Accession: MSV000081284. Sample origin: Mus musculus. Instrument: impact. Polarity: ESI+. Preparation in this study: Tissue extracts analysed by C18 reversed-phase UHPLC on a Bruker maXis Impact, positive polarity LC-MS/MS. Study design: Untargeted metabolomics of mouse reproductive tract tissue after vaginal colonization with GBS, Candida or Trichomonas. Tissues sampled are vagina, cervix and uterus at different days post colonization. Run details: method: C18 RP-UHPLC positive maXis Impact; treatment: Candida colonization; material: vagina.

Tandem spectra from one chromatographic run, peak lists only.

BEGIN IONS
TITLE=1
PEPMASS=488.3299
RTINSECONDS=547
158.962 53
226.947 47
240.916 198
280.903 39
308.896 41
330.887 54
367.358 249
368.357 49
486.449 45
488.329 999
END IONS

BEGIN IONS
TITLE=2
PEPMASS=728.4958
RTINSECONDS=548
184.072 52
726.492 12
728.494 999
END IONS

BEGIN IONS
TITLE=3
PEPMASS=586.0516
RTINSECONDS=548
158.964 65
519.282 202
554.366 125
554.868 72
555.370 55
558.012 55
584.370 56
586.054 999
END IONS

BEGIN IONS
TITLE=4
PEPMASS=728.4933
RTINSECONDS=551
86.096 7
117.089 8
184.072 28
331.200 7
446.280 7
447.286 9
550.782 10
563.377 12
589.476 8
618.771 8
726.527 8
726.836 7
726.973 7
728.493 999
END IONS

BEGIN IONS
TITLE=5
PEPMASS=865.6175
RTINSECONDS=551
184.072 125
185.076 34
612.459 39
613.476 39
638.785 30
679.485 27
681.506 30
735.461 65
736.449 33
737.472 31
794.523 70
795.529 33
796.546 44
797.544 54
805.488 57
861.573 27
863.569 40
865.616 999
END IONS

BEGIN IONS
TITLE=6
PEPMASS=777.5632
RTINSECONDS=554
86.096 22
184.071 852
185.054 18
185.075 92
186.076 42
226.949 20
480.811 21
633.507 19
756.542 94
757.138 20
757.547 43
774.494 29
774.551 43
775.554 30
777.565 999
END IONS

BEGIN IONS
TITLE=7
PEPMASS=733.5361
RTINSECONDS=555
184.070 55
712.791 54
713.132 54
713.463 36
729.498 18
729.996 59
730.477 66
730.721 45
730.964 70
731.239 28
731.481 25
733.535 999
END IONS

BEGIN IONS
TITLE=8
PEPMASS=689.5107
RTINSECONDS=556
226.949 16
451.373 9
668.772 8
687.455 11
689.510 999
END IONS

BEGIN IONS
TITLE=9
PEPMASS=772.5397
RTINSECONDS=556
184.071 999
185.072 59
226.948 47
756.546 22
772.543 142
END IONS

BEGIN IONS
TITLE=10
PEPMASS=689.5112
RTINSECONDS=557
184.073 25
226.952 29
415.276 16
687.475 15
689.510 999
END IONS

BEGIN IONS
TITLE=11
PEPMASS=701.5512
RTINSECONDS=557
124.998 33
184.071 999
185.074 63
226.949 63
698.122 85
698.455 103
698.785 69
699.126 38
699.469 22
END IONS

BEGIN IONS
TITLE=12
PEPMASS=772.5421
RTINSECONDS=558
184.071 999
185.075 46
226.949 63
362.922 20
772.544 110
END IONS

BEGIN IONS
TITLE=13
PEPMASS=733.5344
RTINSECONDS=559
184.071 76
226.945 33
669.468 19
712.788 29
713.471 19
713.811 22
719.953 23
729.993 20
730.119 30
730.421 27
730.471 49
730.724 29
730.963 29
731.215 46
733.534 999
END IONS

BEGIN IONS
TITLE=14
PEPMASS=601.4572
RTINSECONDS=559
129.988 9
226.945 12
352.830 11
389.245 10
534.315 31
598.863 10
599.417 19
601.458 999
END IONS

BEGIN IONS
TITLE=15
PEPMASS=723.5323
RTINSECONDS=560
86.095 63
146.980 372
184.071 164
226.946 65
359.255 43
451.238 57
492.814 39
500.476 44
518.480 56
519.272 44
519.429 53
540.468 883
541.474 348
542.425 49
542.486 77
664.459 999
665.464 401
666.461 79
698.126 92
698.458 228
698.791 76
702.775 60
703.123 65
703.457 48
703.793 49
719.716 58
719.955 110
720.221 59
720.478 46
721.480 50
723.533 563
END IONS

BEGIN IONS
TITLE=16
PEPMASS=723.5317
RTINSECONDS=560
86.096 72
146.979 252
184.071 202
226.950 44
451.245 58
540.416 48
540.468 999
541.474 424
542.428 62
542.478 90
664.461 994
665.415 72
665.465 337
666.467 94
698.126 98
698.460 56
698.792 74
699.108 87
702.759 45
703.079 51
703.461 39
719.700 45
719.962 46
720.458 66
723.534 627
END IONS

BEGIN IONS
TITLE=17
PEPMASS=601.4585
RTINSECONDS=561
158.962 29
226.947 37
313.199 27
352.831 28
473.295 31
534.315 64
576.394 45
598.877 28
599.400 28
601.460 999
END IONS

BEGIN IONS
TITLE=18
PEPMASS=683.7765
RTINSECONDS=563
184.072 56
389.248 42
639.412 43
683.776 999
END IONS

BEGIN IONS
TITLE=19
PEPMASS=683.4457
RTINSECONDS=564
186.126 66
389.249 48
447.282 55
681.440 48
683.441 999
END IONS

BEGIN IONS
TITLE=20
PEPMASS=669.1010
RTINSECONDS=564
158.960 42
184.068 42
195.135 37
226.947 41
311.290 149
312.296 64
398.872 34
490.807 38
666.420 40
666.515 145
667.352 36
667.523 64
669.106 999
END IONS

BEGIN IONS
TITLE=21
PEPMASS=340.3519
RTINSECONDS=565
88.074 97
184.067 32
338.334 161
340.354 999
END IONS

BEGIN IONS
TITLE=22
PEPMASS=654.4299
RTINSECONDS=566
90.977 30
158.961 38
311.292 35
451.238 30
520.279 28
651.409 35
652.469 27
652.511 28
654.425 999
END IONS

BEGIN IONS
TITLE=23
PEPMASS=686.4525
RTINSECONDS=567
184.067 44
199.165 164
226.947 55
227.199 277
255.227 999
256.231 244
283.259 211
284.252 53
311.288 126
312.284 293
313.296 116
324.254 42
340.320 78
341.318 49
352.280 114
562.469 126
683.442 474
683.774 477
684.107 310
684.448 155
684.779 56
686.451 741
END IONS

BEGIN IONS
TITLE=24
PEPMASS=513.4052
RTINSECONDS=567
90.975 126
158.963 55
184.885 54
262.863 61
513.408 999
END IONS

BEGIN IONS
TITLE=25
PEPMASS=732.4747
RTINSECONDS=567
184.071 234
226.949 84
729.465 96
729.788 38
732.473 999
END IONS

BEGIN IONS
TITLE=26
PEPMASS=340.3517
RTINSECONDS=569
88.074 81
184.885 34
338.337 172
340.353 999
END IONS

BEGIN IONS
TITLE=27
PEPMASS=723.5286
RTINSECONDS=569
86.095 120
146.980 206
184.070 179
226.946 60
500.481 71
540.397 50
540.466 999
541.473 482
542.468 87
588.756 54
664.455 965
665.461 445
666.462 54
702.784 131
703.126 91
703.456 48
703.794 50
720.505 69
720.990 56
721.469 68
721.525 88
723.528 704
END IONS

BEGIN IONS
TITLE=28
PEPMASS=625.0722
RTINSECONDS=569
393.963 21
455.980 21
475.986 27
477.981 39
539.997 124
558.008 47
622.019 999
623.022 174
625.076 95
END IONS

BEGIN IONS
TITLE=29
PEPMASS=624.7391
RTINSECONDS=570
393.963 26
415.967 22
455.981 21
475.987 30
477.981 49
539.996 140
540.999 22
558.005 45
622.019 999
623.021 164
624.741 79
END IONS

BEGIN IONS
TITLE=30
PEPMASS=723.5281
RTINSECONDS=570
86.095 93
146.980 361
158.962 64
184.070 222
341.304 50
430.839 70
540.465 999
541.472 410
542.474 74
603.531 65
664.459 849
665.389 56
665.466 355
666.467 97
702.790 204
703.119 212
703.449 97
703.805 67
719.773 52
720.461 68
720.521 66
721.324 52
721.526 58
723.530 584
END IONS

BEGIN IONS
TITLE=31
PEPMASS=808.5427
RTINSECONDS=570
164.006 19
184.069 119
207.995 56
226.951 32
580.764 23
625.508 19
665.503 22
671.487 65
672.492 29
745.472 23
785.848 23
786.176 21
789.489 24
793.266 20
805.509 24
806.457 98
806.516 33
808.541 999
END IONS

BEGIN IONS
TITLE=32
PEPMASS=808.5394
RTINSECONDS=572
164.007 47
184.069 139
207.993 75
208.996 27
603.520 29
627.532 27
647.482 26
665.508 37
671.482 88
747.474 31
749.449 26
785.842 51
805.009 29
805.516 65
806.456 104
808.541 999
END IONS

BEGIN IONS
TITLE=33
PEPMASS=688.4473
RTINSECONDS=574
158.962 33
685.440 67
685.930 32
686.450 51
688.445 999
END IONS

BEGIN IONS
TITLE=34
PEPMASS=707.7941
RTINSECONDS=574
184.068 225
226.946 123
322.864 56
362.852 54
390.847 150
430.842 75
688.109 160
688.786 73
704.776 84
705.117 56
705.439 115
707.791 999
END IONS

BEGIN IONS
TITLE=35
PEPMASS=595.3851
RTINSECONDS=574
158.963 80
226.950 66
252.871 120
320.857 100
595.384 999
END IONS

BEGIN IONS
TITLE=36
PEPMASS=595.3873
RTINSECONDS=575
184.886 52
226.947 55
252.871 150
320.858 66
595.386 999
END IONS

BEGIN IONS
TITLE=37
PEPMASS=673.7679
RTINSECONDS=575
90.975 44
129.985 50
184.070 151
226.945 59
265.958 69
335.214 51
535.316 44
592.481 509
593.483 181
654.431 49
670.454 108
671.418 107
671.469 108
673.770 999
END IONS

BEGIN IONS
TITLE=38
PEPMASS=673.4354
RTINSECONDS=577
129.986 50
184.068 145
265.957 58
503.325 38
512.310 40
592.475 194
593.473 64
630.365 68
670.413 42
670.466 64
671.414 80
671.480 62
673.438 999
END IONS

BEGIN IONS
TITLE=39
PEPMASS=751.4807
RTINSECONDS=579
146.978 63
158.958 64
184.069 351
226.944 72
409.769 52
748.480 120
748.725 72
748.983 77
749.491 112
751.481 999
END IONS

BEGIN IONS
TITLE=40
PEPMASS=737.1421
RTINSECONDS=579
184.067 186
189.158 47
226.946 299
420.813 52
488.810 55
597.474 103
733.534 57
734.452 101
735.416 53
735.480 76
737.144 999
END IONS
